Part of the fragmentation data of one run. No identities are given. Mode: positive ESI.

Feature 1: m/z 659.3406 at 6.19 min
495.2659:100
327.0790:91
607.3940:86
439.2217:64
581.2671:59
583.2384:55
391.1527:52
385.2751:50
496.2781:50
551.3019:50
251.0342:48
628.4283:48
552.3271:34

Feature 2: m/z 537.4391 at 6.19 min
185.0909:100
233.1067:100
311.1467:90
370.1989:63
534.3754:60

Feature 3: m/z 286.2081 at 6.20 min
175.0680:100
186.0577:71
146.0618:28
159.0674:27
172.0858:25
176.0721:23
284.7007:17
121.0642:16
187.0560:16
78.0490:15
174.0900:14
184.0783:14
145.0530:13
268.1729:12

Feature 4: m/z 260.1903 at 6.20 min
175.0643:100
147.0733:59
158.0524:38
187.0605:35
239.1007:30
258.1664:28
176.0636:26
242.1560:26
184.0690:24
146.0556:16

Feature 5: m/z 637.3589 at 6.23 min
581.2429:100
337.0256:52
393.0890:32
525.1880:30
582.2471:21
295.1117:13
147.1140:13
526.1768:12
355.0392:9
213.0337:8
163.0190:7
148.1167:7
304.1702:7
509.0361:7

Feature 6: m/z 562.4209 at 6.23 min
181.1630:100
163.1529:33
182.1660:26
518.3544:22
143.1020:21
164.1604:21
199.1900:21
209.1994:20
107.0876:17
291.2045:17
207.0201:15
393.1344:15
394.9185:15
489.3692:15

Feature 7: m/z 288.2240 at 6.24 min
175.0703:100
286.1850:93
186.0593:57
188.0773:49
201.0847:40
146.0671:39
172.0774:32
147.0713:30
176.0720:22
284.1664:22
187.1518:21
216.1337:20
104.0620:19
158.0683:16

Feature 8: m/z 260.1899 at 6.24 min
175.0650:100
186.0619:68
188.0754:26
200.0726:18
159.0797:17
147.0707:14
198.0850:14
214.0770:12
177.0630:11
174.0564:11

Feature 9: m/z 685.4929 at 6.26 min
168.0128:100
496.2789:84
239.2385:78
554.4139:75
366.2113:66
384.1432:66
301.2422:62

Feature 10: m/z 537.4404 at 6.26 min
80.0550:100
462.4505:72
534.3226:62
369.2059:59
286.1899:51

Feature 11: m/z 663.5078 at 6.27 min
495.2707:100
551.3273:83
439.2074:71
383.1477:37
552.3375:34
607.3973:20
496.2700:17
608.3973:14
440.2036:13
327.0905:10
301.2355:10
477.1921:9
329.0957:8
553.3390:7

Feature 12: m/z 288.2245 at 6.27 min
175.0657:100
186.0611:82
286.1834:82
187.0586:29
160.0781:27
147.0742:21
189.0873:21
176.0635:17
184.0689:17
174.0563:16
159.0716:13
183.0844:13
133.0522:13
202.0881:12

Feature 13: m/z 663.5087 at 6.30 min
495.2690:100
551.3301:59
439.2094:44
496.2730:32
552.3315:20
383.1418:18
607.3931:18
440.2100:15
327.0786:13
608.3828:10
384.1299:8
553.3269:6
497.2823:6
279.2986:5

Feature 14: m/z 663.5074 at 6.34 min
551.3312:100
495.2705:98
439.2018:71
607.3956:30
552.3334:28
383.1442:23
496.2752:22
608.3958:22
440.2069:16
327.0892:13
307.1122:8
441.2053:6
553.3438:5
497.2905:5

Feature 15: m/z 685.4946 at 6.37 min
423.3950:100
469.9091:90
340.0781:86
173.0735:79
440.2026:79
383.1501:69
283.1245:67
313.1168:64
665.4692:57
641.7594:55
288.2095:52
497.2776:50
610.4373:50
496.1599:48

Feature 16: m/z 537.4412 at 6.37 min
195.1797:100
257.2491:71
205.1986:65
95.0896:58
83.0885:44
287.1824:42
275.2644:41
153.1385:39
125.1016:38
177.1693:38
191.1841:38
369.2095:38
535.5159:36
157.1318:35

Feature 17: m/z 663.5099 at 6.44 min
495.2704:100
551.3334:52
439.2078:36
496.2678:25
607.3959:23
383.1431:18
552.3403:16
440.2081:11
661.4885:8
608.4016:8
497.2750:6
251.0533:5
553.3325:5
384.1404:5

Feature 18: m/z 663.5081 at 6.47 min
495.2668:100
551.3292:71
439.2041:37
607.3915:25
383.1443:23
552.3420:19
496.2701:18
440.2081:11
327.0803:8
661.4819:7
608.4039:6
251.0469:6
307.1035:5

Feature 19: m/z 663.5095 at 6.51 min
495.2689:100
439.2056:68
551.3334:50
496.2752:27
383.1404:21
607.3926:20
552.3437:16
327.0804:10
608.3994:10
497.2720:7
441.2021:6
661.4919:5
307.1170:5
440.2094:4

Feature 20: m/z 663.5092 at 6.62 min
495.2671:100
551.3320:88
439.2079:49
383.1425:43
607.3924:36
496.2745:27
552.3286:25
440.2134:21
608.4056:11
327.0838:10
328.0902:5
554.1733:5

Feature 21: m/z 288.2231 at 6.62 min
286.1819:100
175.0632:38
186.0584:37
147.0728:24
146.0679:17
187.0657:16
159.0678:12
188.0677:12
176.0775:12
182.0937:11
131.0743:9
172.0813:9
196.0803:9
174.0561:8

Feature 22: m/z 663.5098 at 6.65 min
551.3287:100
495.2666:63
439.2036:59
607.3925:45
383.1427:31
552.3342:26
496.2671:25
440.2088:14
384.1471:10
327.0884:9
608.4047:9
308.1062:8
497.2724:7
406.7341:6

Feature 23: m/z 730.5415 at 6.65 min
686.4433:100
687.4411:38
685.4341:31
537.3904:6
688.4370:4

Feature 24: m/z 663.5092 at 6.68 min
495.2678:100
551.3339:72
607.3943:42
439.2089:41
383.1446:31
440.2123:30
552.3334:28
496.2725:16
327.0790:12
608.3979:10
251.0506:7
384.1512:6
497.2679:5
166.0933:5

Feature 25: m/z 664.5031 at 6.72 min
495.2691:100
551.3323:90
439.2100:71
552.3358:48
383.1414:43
496.2798:33
607.3962:26
327.0832:20
608.3969:14
440.2170:14
384.1425:9
553.3467:8
328.0844:7
441.2044:5

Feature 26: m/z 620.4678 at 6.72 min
579.3364:100
577.3336:81
409.1560:66
580.3413:66
242.9639:59
240.9674:54
145.0838:45
537.4077:37
578.3298:33
210.1225:31
219.1806:29
578.1672:29
170.9339:27
89.0723:26

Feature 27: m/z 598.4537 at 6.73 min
309.2160:100
73.0309:88
523.2715:88
186.0635:67
538.3977:67
314.2179:60
452.2276:58
595.3828:58
332.0979:56
268.1626:54
395.2101:54
554.5197:54
396.8846:47
333.1907:44

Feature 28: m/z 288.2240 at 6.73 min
186.0576:100
175.0687:85
286.1845:67
188.0715:28
184.0864:27
130.0734:19
174.0565:18
146.0723:17
177.0716:17
187.0703:17
198.0851:16
129.0393:15
159.0774:15
162.0602:14

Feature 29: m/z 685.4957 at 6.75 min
497.2647:100
609.9348:76
682.5486:73
390.2203:70
383.1509:60
578.6113:41
643.2634:41
419.2092:40
439.1975:40
665.4871:37
678.0925:37
170.0931:35
394.3739:33
441.2205:33

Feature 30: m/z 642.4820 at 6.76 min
347.1801:100
166.0975:97
89.0662:92
188.1035:82
283.2538:74
286.1793:74
443.2983:74
175.1007:72
177.0177:69
333.1891:69
183.2139:67
377.2101:62
517.3969:62
639.4201:59

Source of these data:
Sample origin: Pseudomonas aeruginosa
Mass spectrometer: microTOF LC
Preparation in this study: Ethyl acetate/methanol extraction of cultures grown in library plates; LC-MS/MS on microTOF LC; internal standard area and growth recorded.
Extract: ethyl acetate/methanol
Strain: PA14
Genotype: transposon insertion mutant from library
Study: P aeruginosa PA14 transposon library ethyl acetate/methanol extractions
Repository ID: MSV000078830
